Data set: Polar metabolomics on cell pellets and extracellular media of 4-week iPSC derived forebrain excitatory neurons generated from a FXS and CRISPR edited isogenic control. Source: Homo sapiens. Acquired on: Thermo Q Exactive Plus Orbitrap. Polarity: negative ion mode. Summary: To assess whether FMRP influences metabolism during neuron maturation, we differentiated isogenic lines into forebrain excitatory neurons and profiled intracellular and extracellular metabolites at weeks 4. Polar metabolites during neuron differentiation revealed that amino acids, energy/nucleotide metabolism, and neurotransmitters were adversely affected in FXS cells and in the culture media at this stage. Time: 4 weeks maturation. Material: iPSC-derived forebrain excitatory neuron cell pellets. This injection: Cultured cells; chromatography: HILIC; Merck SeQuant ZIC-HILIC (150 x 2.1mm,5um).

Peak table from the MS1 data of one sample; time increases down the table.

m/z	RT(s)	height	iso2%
241.084	457	9.0e4	-
230.104	457	8.7e4	-
108.044	457	8.1e4	-
229.083	457	7.8e4	-
224.094	457	7.8e4	-
242.104	457	6.8e4	-
267.100	457	6.5e4	-
226.109	457	6.4e4	-
231.088	457	6.1e4	-
223.073	457	6.0e4	-
221.028	457	6.0e4	-
332.001	457	6.0e4	-
252.100	457	5.9e4	-
299.006	457	5.8e4	-
237.007	457	5.7e4	-
124.987	457	5.6e4	-
227.093	457	5.5e4	-
244.084	457	5.5e4	-
222.024	457	2.1e5	-
95.979	458	3.4e5	-
321.099	458	3.1e5	-
299.025	458	2.7e5	-
292.017	458	2.3e5	-
265.148	458	1.6e5	-
269.212	458	1.3e5	-
356.066	458	1.3e5	-
178.050	458	1.3e5	-
166.027	458	1.2e5	-
305.104	458	1.0e5	-
237.883	458	8.9e4	-
297.244	458	8.8e4	-
128.071	458	8.1e4	-
385.116	458	8.0e4	-
298.029	458	7.8e4	-
399.095	458	7.0e4	-
261.067	458	5.6e4	-
329.006	459	1.4e5	-
82.040	460	2.9e5	-
86.023	460	2.7e5	-
293.029	460	2.2e5	-
111.019	460	1.7e5	-
193.065	460	1.6e5	-
160.061	460	1.5e5	-
138.030	460	1.4e5	-
193.072	460	1.3e5	-
254.015	460	1.3e5	-
90.026	460	1.1e5	-
158.030	460	1.1e5	-
318.077	460	8.3e4	-
237.109	460	8.0e4	-
319.091	460	7.9e4	-
140.033	460	7.7e4	-
350.049	460	7.4e4	-
190.017	460	7.3e4	-
232.063	460	6.7e4	-
412.088	460	6.5e4	30
240.089	460	5.9e4	-
186.113	460	5.7e4	-
306.101	460	3.7e5	-
383.101	460	1.3e5	-
122.063	461	2.6e5	-
177.040	461	2.4e5	-
75.027	461	2.0e5	-
188.020	461	1.6e5	-
281.025	461	1.3e5	-
139.050	461	1.3e5	-
158.042	461	1.2e5	-
302.959	461	1.1e5	-
176.071	461	9.3e4	-
292.085	461	9.0e4	-
295.025	461	8.5e4	-
275.065	461	8.0e4	-
166.038	461	7.9e4	-
97.028	461	6.7e4	-
239.880	461	6.5e4	-
300.130	463	4.6e5	-
140.983	463	2.7e5	-
117.074	463	2.7e5	-
95.933	463	2.6e5	-
71.012	463	1.9e5	-
131.070	463	1.3e5	-
228.205	463	1.0e5	-
293.037	463	9.5e4	-
247.039	463	8.0e4	-
307.104	463	6.2e4	-
528.206	463	5.7e4	-
397.088	463	3.3e5	-
78.958	464	4.6e5	-
118.036	464	1.4e5	-
127.075	464	9.5e4	-
295.103	464	9.2e4	-
460.168	464	7.2e4	-
292.067	464	3.1e5	-
113.060	466	7.0e4	-
152.046	466	6.9e4	-
124.987	466	6.3e4	-
122.035	467	4.7e5	-
157.051	467	4.6e5	-
171.067	467	4.2e5	-
121.051	467	4.2e5	-
